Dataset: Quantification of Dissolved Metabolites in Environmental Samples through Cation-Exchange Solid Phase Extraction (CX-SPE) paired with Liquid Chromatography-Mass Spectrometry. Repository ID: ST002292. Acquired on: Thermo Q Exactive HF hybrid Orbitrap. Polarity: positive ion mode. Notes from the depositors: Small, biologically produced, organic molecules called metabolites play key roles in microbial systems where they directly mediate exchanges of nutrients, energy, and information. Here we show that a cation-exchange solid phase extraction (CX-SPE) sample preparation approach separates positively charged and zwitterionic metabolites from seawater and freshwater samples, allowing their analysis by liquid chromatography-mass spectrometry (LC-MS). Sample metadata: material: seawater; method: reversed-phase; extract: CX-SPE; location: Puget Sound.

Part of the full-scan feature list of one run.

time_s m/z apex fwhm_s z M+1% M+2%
95 99.014 8.1e4 5 - - -
95 172.133 3.7e5 4 1 11 -
95 154.123 7.0e4 5 - - -
95 173.129 9.3e4 3 - - -
96 248.186 2.7e5 9 - - -
96 165.102 7.2e4 5 - - -
96 185.117 1.3e5 4 - - -
96 167.107 3.5e5 14 1 11 -
96 225.110 2.5e5 10 - - -
96 245.186 1.9e5 3 - - -
97 253.968 1.1e5 3 - - -
97 123.056 9.6e4 4 - - -
97 163.050 6.8e4 6 - - -
97 231.171 2.3e5 15 - - -
97 213.131 9.9e4 6 - - -
98 110.060 4.1e5 8 - - -
98 167.045 2.9e5 3 - - -
98 138.092 2.6e5 3 - - -
98 159.149 1.5e5 4 - - -
98 96.081 1.0e5 4 - - -
98 136.073 3.4e5 4 - - -
98 110.522 1.5e5 3 - - -
98 157.086 1.1e5 3 - - -
98 222.684 8.2e4 10 - - -
98 227.175 7.3e4 3 - - -
98 171.065 6.7e4 15 - - -
98 239.952 6.6e4 3 - - -
98 161.065 1.9e5 3 - - -
99 321.131 2.0e5 4 - - -
99 237.124 1.0e5 5 - - -
99 198.149 9.3e4 4 - - -
99 99.014 7.7e4 5 - - -
99 218.139 1.4e5 5 - - -
100 342.213 1.8e5 4 - - -
100 174.055 3.0e5 4 - - -
100 360.223 7.9e4 4 - - -
100 180.066 7.7e4 5 - - -
101 314.181 3.8e5 4 1 15 -
101 319.137 1.3e5 4 - - -
101 297.155 1.3e5 3 - - -
